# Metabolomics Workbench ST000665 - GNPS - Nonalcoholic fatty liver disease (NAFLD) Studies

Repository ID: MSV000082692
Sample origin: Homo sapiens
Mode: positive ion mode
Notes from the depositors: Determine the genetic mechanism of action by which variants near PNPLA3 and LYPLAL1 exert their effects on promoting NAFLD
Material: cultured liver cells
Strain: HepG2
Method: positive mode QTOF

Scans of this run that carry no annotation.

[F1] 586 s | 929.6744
data = {195.0352: 10000, 929.6721: 8431, 912.7761: 4246, 830.7845: 2129, 847.6719: 1924, 735.5673: 1691, 630.5060: 1334, 629.5137: 1016, 812.7720: 1013, 871.6752: 874, 894.6329: 685, 894.7604: 634, 630.5389: 610, 548.5016: 562}

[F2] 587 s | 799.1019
data = {411.0466: 10000, 217.0180: 6113, 605.0738: 3184, 799.0987: 1642, 781.7765: 488, 587.0663: 482, 393.0364: 302}

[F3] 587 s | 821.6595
data = {821.6575: 10000, 804.7744: 6582, 522.5225: 2158, 786.7676: 1031, 540.5338: 1006, 504.5121: 223, 284.2943: 139}

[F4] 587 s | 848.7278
data = {549.4884: 10000, 563.5038: 9822, 100.1134: 7703, 831.7710: 3132, 537.4854: 3005, 577.5206: 2601, 535.4746: 2343, 565.5197: 2334, 831.7071: 2084, 547.4697: 1497, 591.5351: 1399, 88.0771: 1295, 551.5021: 1219, 561.4816: 1161}

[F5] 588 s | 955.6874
data = {195.0363: 10000, 955.6902: 7971, 761.5862: 5647, 938.7754: 1501, 610.4857: 1260, 873.6841: 711, 760.5950: 642, 184.0733: 545, 655.5419: 434, 116.9680: 419, 609.4926: 419, 797.6616: 411, 897.7029: 363, 911.6522: 329}

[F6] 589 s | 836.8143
data = {549.4876: 10000, 577.5182: 8560, 88.0773: 2192, 819.7589: 1560, 551.5043: 1086, 537.4980: 777, 523.4708: 601, 563.5170: 536, 521.4574: 475, 563.4661: 454, 536.5046: 346, 819.6965: 338, 535.4808: 306, 562.5174: 246}

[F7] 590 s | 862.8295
data = {862.8249: 10000, 575.5027: 3318, 603.5337: 2021, 59.0629: 813, 88.0772: 587, 577.5154: 393, 549.4851: 369, 804.7800: 342, 845.7244: 283, 563.5077: 264, 563.4646: 221, 547.4659: 209, 551.4984: 157, 591.4964: 143}

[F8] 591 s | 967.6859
data = {773.6496: 10000, 195.0359: 4339, 622.4905: 4002, 772.6526: 2554, 621.4905: 1881, 950.7644: 1613, 696.5030: 902, 217.0148: 854, 950.8082: 807, 797.6617: 797, 667.5226: 712, 797.6362: 592, 562.5182: 576, 604.5480: 542}

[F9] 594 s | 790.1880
data = {184.0731: 10000, 521.4520: 5652, 649.5104: 2890, 519.4449: 2726, 517.4222: 2054, 547.4699: 2051, 605.5405: 1975, 523.4749: 1639, 185.0769: 1587, 605.5709: 1290, 549.4879: 1263, 523.4575: 1185, 545.4635: 1113, 772.7529: 979}

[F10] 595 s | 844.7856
data = {573.4849: 10000, 575.4993: 6619, 547.4698: 5773, 545.4545: 4337, 827.7061: 2828, 603.5314: 2161, 549.4830: 1896, 577.5071: 1818, 601.5141: 1575, 562.5179: 1539, 576.5051: 1466, 574.4892: 1300, 521.4509: 948, 572.4725: 774}

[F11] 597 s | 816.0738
data = {184.0734: 10000, 516.5095: 7685, 547.4719: 4746, 549.4847: 3139, 798.7661: 1604, 573.4951: 1241, 545.4653: 1169, 250.2508: 1009, 758.5688: 847, 797.6751: 625, 535.4543: 597, 519.4296: 589, 551.5112: 578, 185.0761: 552}

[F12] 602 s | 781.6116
data = {510.4591: 10000, 536.4744: 8503, 508.4431: 8006, 522.4578: 6041, 509.4554: 5399, 564.5037: 4627, 550.4888: 4462, 507.4383: 4272, 496.4435: 3926, 482.4272: 3855, 535.4717: 3825, 538.4895: 3388, 521.4552: 3109, 524.4726: 2623}

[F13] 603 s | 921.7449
data = {576.5049: 10000, 575.5023: 6524, 904.7452: 3978, 650.5198: 3897, 622.4896: 3679, 59.0632: 1716, 621.4835: 1682, 649.5166: 1673, 620.5326: 1472, 548.4749: 1407, 311.2443: 1020, 547.4714: 914, 606.5510: 898, 619.5266: 739}

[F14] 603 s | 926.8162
data = {100.1133: 10000, 184.0728: 1365, 732.5499: 1074, 576.5018: 858, 83.0871: 729, 598.4848: 630, 672.5000: 600, 627.5275: 590, 923.8776: 557, 575.5037: 523, 909.7472: 452, 923.7990: 432, 909.8238: 427, 923.7470: 423}

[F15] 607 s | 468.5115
data = {468.5137: 10000, 272.2930: 1387, 338.3801: 1066, 356.3902: 1005, 340.3966: 641, 300.3288: 241, 467.0096: 153, 339.3893: 132, 424.4895: 106, 451.3632: 82, 197.0828: 72, 212.2332: 68}

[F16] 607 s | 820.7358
data = {549.4821: 10000, 521.4512: 9307, 575.4971: 8765, 547.4667: 6650, 603.5295: 5239, 820.7297: 3923, 577.5133: 3574, 803.7081: 2078, 523.4744: 1016, 535.4696: 800, 237.2216: 726, 265.2523: 688, 551.0215: 671, 818.1053: 647}

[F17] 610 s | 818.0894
data = {549.4872: 10000, 184.0721: 7533, 547.4738: 7178, 800.7839: 5569, 518.5246: 3409, 799.6644: 3409, 545.4554: 3064, 551.4999: 2739, 508.5737: 1416, 519.4190: 1342, 799.6988: 1332, 573.4949: 1316, 760.5732: 1299, 313.2792: 1251}

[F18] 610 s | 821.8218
data = {550.4869: 10000, 522.4570: 8413, 549.4838: 8184, 576.5033: 7568, 521.4537: 6689, 548.4724: 6680, 547.4698: 4817, 575.5005: 4805, 578.5193: 3945, 604.5363: 3567, 524.4756: 2363, 577.5171: 1893, 804.7132: 1693, 523.4680: 1320}

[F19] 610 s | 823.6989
data = {551.4938: 10000, 550.4874: 8411, 552.4966: 7865, 523.4628: 6438, 549.4806: 5216, 524.4658: 4678, 578.5141: 4348, 577.5090: 4142, 522.4595: 4132, 576.5044: 2256, 548.4754: 2192, 580.5276: 1335, 579.5248: 1324, 521.4551: 1319}

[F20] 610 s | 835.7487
data = {835.7542: 10000, 564.5073: 4570, 536.4760: 4277, 576.5071: 2708, 535.4728: 2432, 563.5033: 2152, 575.5040: 1204, 548.4757: 1154, 604.5370: 1104, 547.4720: 635, 603.5340: 392, 818.7286: 363, 592.5402: 277, 565.5121: 218}

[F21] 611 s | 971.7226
data = {195.0360: 10000, 626.5173: 2191, 624.5001: 902, 625.5116: 865, 650.5109: 623, 911.7180: 589, 954.7938: 580, 575.4984: 545, 116.9681: 524, 954.7596: 510, 623.5045: 469, 649.5143: 432, 846.5493: 414, 851.7011: 301}

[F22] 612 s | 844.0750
data = {577.5177: 10000, 184.0742: 9469, 573.4910: 8737, 575.4944: 8530, 544.5507: 5525, 547.4827: 5444, 549.4844: 4036, 575.5200: 3960, 313.2726: 3301, 545.4517: 2800, 339.3083: 2378, 265.2535: 2337, 521.4463: 2271, 521.4758: 1896}

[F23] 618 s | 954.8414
data = {954.8354: 10000, 100.1134: 1235, 760.5844: 272, 672.5047: 110, 83.0871: 93, 951.7505: 85, 951.6907: 82, 626.5203: 68}

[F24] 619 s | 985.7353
data = {985.7393: 10000, 195.0363: 5859, 903.7391: 4080, 827.7071: 1737, 886.8539: 470, 927.7233: 351, 116.9681: 304, 898.8672: 238, 650.5200: 193, 632.6339: 190, 879.7217: 187, 649.5308: 170, 880.8316: 168, 640.5347: 148}

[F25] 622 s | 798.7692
data = {525.4774: 10000, 524.4752: 8806, 553.5071: 6348, 552.5054: 5000, 523.4702: 3158, 551.5010: 1407, 496.4428: 827, 497.4451: 816, 581.5405: 579, 580.5380: 422, 495.4427: 282, 539.4900: 206}

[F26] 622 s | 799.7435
data = {799.7433: 10000, 525.4778: 3315, 526.4792: 2666, 524.4731: 2236, 553.5074: 2118, 554.5118: 1836, 552.5081: 765, 497.4416: 389, 551.4973: 357, 582.5374: 340, 498.4458: 279, 184.0735: 251, 523.4632: 241, 523.4854: 234}

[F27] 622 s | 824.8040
data = {551.4922: 10000, 550.4887: 9224, 579.5228: 6763, 524.4735: 6025, 525.4763: 5728, 578.5206: 5303, 553.5079: 4663, 552.5045: 4243, 549.4860: 3169, 523.4684: 2725, 577.5172: 1489, 522.4590: 646, 807.7271: 483, 822.1100: 346}

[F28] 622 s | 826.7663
data = {826.7636: 10000, 552.4949: 3015, 551.4907: 2336, 553.5019: 2015, 580.5226: 1731, 526.4772: 1322, 525.4754: 1288, 554.5107: 994, 579.5208: 964, 550.4895: 943, 581.5299: 890, 524.4720: 673, 527.4829: 629, 555.5168: 623}

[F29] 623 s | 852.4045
data = {551.4927: 10000, 552.4956: 9046, 578.5139: 7690, 579.5206: 6976, 577.5100: 6725, 580.5261: 5786, 550.4884: 5158, 606.5411: 3029, 553.4985: 2941, 549.4833: 2757, 576.5030: 2285, 605.5385: 2135, 575.4976: 1936, 581.5325: 1758}

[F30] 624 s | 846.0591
data = {573.4923: 10000, 184.0753: 9614, 577.5281: 7108, 828.7941: 6011, 576.4997: 5013, 546.5651: 4880, 575.5037: 4593, 563.4743: 3717, 591.5186: 3385, 563.5089: 3305, 827.7546: 3003, 603.4982: 2564, 549.4842: 2446, 547.4580: 2442}

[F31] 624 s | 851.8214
data = {551.4938: 10000, 578.5174: 8481, 552.4971: 7763, 579.5250: 7245, 577.5110: 7119, 580.5284: 6249, 550.4905: 6066, 576.5063: 3227, 605.5417: 2332, 606.5441: 2243, 549.4844: 1876, 604.5353: 1042, 834.7554: 960, 553.5085: 726}

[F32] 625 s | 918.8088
data = {918.8118: 10000, 613.8906: 4714, 614.8944: 1487, 88.0774: 1005, 605.5497: 401, 612.8835: 356, 100.1136: 266, 901.8728: 171, 603.5350: 160, 575.5007: 108, 59.0632: 96}

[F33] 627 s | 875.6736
data = {576.5015: 10000, 575.4982: 8496, 604.5323: 8101, 603.5298: 6221, 578.5168: 5215, 602.5189: 4666, 577.5146: 4170, 858.7575: 3110, 601.5164: 2849, 550.4896: 1313, 339.2897: 1071, 549.4861: 814, 340.2934: 673, 872.9758: 645}

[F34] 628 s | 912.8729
data = {603.5317: 10000, 613.5157: 8084, 589.5161: 6902, 895.7695: 3967, 627.5313: 2125, 641.5458: 1883, 339.2894: 1807, 575.5013: 1730, 591.5311: 1524, 894.8564: 1456, 615.5308: 1388, 877.7595: 841, 639.5331: 806, 601.5154: 783}

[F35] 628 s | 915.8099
data = {915.8046: 10000, 59.0638: 1245, 611.8760: 1157, 612.8813: 935, 610.8704: 445, 613.8882: 315, 605.5380: 310, 615.5235: 282, 591.5247: 257, 898.7823: 254, 616.5270: 230, 897.8760: 217, 633.6310: 208, 606.5378: 198}

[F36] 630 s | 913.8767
data = {604.5371: 10000, 614.5214: 7854, 590.5222: 7644, 896.7746: 6170, 603.5328: 5185, 589.5176: 4394, 613.5167: 3976, 592.5359: 3006, 628.5356: 2494, 578.5198: 1883, 895.8599: 1715, 591.5322: 1665, 339.2897: 1603, 577.5151: 1312}

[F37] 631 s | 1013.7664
data = {195.0364: 10000, 1013.7642: 7603, 931.7613: 1002, 116.9692: 511, 914.8801: 462}

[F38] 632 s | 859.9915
data = {577.5129: 10000, 603.5372: 4429, 591.5425: 2362, 842.8419: 1518, 841.7361: 1517, 760.5825: 1236, 291.2701: 1147, 184.0733: 1114, 588.6285: 1087, 587.5396: 724, 563.4816: 709, 563.5294: 709, 553.5289: 703, 551.4952: 701}

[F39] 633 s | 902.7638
data = {603.5302: 10000, 578.5207: 3843, 579.5237: 3601, 602.5204: 2345, 885.7807: 1982, 577.5156: 1750, 605.5401: 1635, 629.5403: 1487, 604.5381: 1311, 628.5356: 1016, 601.5162: 1003, 631.5588: 724, 575.5015: 514, 867.7682: 423}

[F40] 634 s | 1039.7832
data = {1039.7792: 10000, 195.0354: 9121, 881.7502: 1769, 631.5742: 501, 116.9696: 283, 881.7090: 273, 905.7777: 231, 986.7805: 193}

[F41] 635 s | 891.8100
data = {891.8065: 10000, 59.0634: 1034, 592.5308: 1030, 591.5244: 1007, 605.5436: 515, 577.5122: 411, 590.5231: 395, 604.5336: 387, 606.5403: 314, 551.4965: 298, 579.5275: 246, 549.4836: 197, 593.5438: 164, 603.5258: 163}

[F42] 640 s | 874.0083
data = {591.5334: 10000, 603.5327: 5971, 184.0723: 1184, 856.8610: 971, 870.9454: 958, 575.4960: 900, 573.4841: 864, 576.5122: 814, 265.2508: 605, 602.5980: 602, 574.4891: 571, 617.5418: 565, 600.6104: 548, 339.2829: 518}

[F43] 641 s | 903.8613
data = {604.5332: 10000, 603.5297: 8276, 886.7901: 2915, 578.5204: 2338, 630.5519: 2133, 606.5457: 1877, 577.5178: 1467, 605.5568: 1379, 632.5675: 1335, 602.5217: 1317, 576.5060: 1118, 629.5480: 973, 606.1467: 831, 601.5176: 713}

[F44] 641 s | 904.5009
data = {604.5356: 10000, 605.5388: 6953, 603.5323: 5234, 887.7957: 989, 578.5211: 880, 630.5522: 696, 631.5576: 677, 579.5247: 617, 606.5527: 616, 577.5145: 578, 602.5215: 480, 607.5560: 458, 632.5678: 374, 576.5062: 354}

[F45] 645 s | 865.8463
data = {592.5363: 10000, 566.5192: 9829, 578.5207: 9062, 565.5167: 6250, 564.5050: 5811, 591.5327: 5806, 577.5177: 5444, 580.5362: 3389, 563.5017: 3293, 606.5526: 2573, 594.5518: 2037, 579.5338: 1675, 552.5054: 1306, 605.5487: 1055}

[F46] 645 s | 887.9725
data = {592.5364: 10000, 578.5242: 9862, 566.5167: 9739, 605.5499: 8077, 591.5305: 7057, 564.5049: 6322, 577.5172: 6249, 565.5140: 6103, 580.5363: 4732, 870.8542: 4437, 563.5041: 4398, 552.5029: 3646, 579.5389: 2866, 606.5443: 2538}

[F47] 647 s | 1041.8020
data = {1041.7937: 10000, 195.0355: 9810, 959.7922: 1790, 883.7681: 987, 116.9695: 438, 879.8163: 266, 883.7990: 264, 959.8437: 221, 896.7781: 211}

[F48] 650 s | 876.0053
data = {576.5011: 10000, 604.5375: 5687, 575.4974: 3651, 603.5355: 2079, 578.5258: 1393, 602.5201: 1242, 577.5030: 884, 858.7850: 871, 575.5306: 842, 577.5302: 737, 605.5445: 634, 339.2876: 474, 858.7529: 440, 265.2519: 419}

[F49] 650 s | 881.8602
data = {580.5310: 10000, 579.5251: 8958, 581.5393: 7489, 607.5558: 6909, 608.5588: 6406, 582.5422: 5796, 578.5215: 4621, 606.5521: 3541, 577.5156: 1204, 605.5484: 736, 553.5077: 505, 552.5016: 485, 609.5720: 445, 864.7991: 440}

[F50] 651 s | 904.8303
data = {605.5438: 10000, 603.5291: 8730, 904.8233: 5430, 577.5142: 5283, 631.5606: 4893, 887.8019: 2365, 633.5795: 1667, 607.1591: 1011, 607.5383: 942, 575.5015: 870, 265.2525: 847, 901.9285: 797, 606.9542: 747, 606.5848: 679}

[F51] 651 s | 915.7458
data = {605.5437: 10000, 603.5287: 8922, 631.5595: 7648, 577.5151: 6859, 633.5753: 3062, 607.1592: 2107, 575.4955: 1976, 265.2538: 1664, 579.5266: 1479, 904.8408: 1234, 607.5353: 1160, 887.7856: 1113, 606.9542: 1089, 591.5405: 1087}

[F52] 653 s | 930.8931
data = {631.5587: 10000, 603.5284: 7266, 605.5437: 3606, 629.5451: 3389, 913.8151: 3052, 657.5774: 2092, 659.5932: 1893, 577.5159: 1742, 633.5839: 1473, 575.5005: 1378, 633.2091: 748, 265.2520: 620, 927.8566: 617, 339.2890: 549}

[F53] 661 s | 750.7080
data = {750.7131: 10000, 100.1123: 4797, 370.3549: 687, 369.3510: 544, 184.0729: 531, 321.2087: 374, 715.4403: 279, 55.0582: 252, 83.0907: 246, 565.5043: 186, 322.2181: 141, 247.2455: 123}

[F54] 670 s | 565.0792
data = {371.0542: 10000, 195.0352: 2452, 329.0059: 1281, 565.0842: 721, 268.9484: 370, 310.9955: 323, 116.9679: 315}

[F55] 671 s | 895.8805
data = {594.5518: 10000, 608.5677: 6432, 593.5479: 5873, 622.5833: 5723, 580.5363: 3469, 607.5635: 3171, 566.5200: 2871, 621.5799: 2567, 579.5331: 1988, 565.5171: 1737, 636.5995: 1180, 650.6139: 887, 538.4893: 536, 552.5046: 509}

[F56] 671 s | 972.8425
data = {673.6077: 10000, 603.5314: 5542, 687.6254: 4124, 589.5164: 3953, 701.6407: 3113, 575.5014: 2672, 659.5942: 2515, 955.8651: 2362, 617.5483: 2190, 645.5799: 2028, 685.6100: 1563, 591.5306: 1336, 699.6257: 1146, 631.5638: 1117}

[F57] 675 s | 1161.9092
data = {195.0362: 10000, 967.8474: 4929, 966.8643: 609, 116.9684: 422, 966.8375: 362, 965.8440: 346, 989.8561: 313, 925.8466: 224, 951.8380: 202}

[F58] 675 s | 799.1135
data = {411.0459: 10000, 369.3514: 8164, 217.0178: 5586, 605.0725: 2479, 799.1052: 1158, 393.0408: 460, 370.3526: 426, 587.0624: 317, 161.1315: 302, 781.0830: 289, 243.2135: 266, 287.2697: 222}

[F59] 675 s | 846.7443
data = {846.7487: 10000, 575.4975: 4453, 547.4726: 2438, 549.4863: 800, 788.6224: 776, 577.5161: 775, 603.5328: 568, 573.4896: 507, 592.6683: 469, 829.7351: 410, 184.0746: 256, 601.5081: 216, 788.5690: 159, 811.7153: 147}

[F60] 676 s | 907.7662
data = {606.5533: 10000, 608.5655: 6929, 605.5472: 5041, 607.5630: 3742, 634.5833: 3496, 578.5211: 2165, 633.5782: 1583, 577.5169: 1276, 580.5358: 1110, 579.5311: 663, 636.6037: 531, 625.5146: 445, 604.5359: 384, 635.5941: 360}
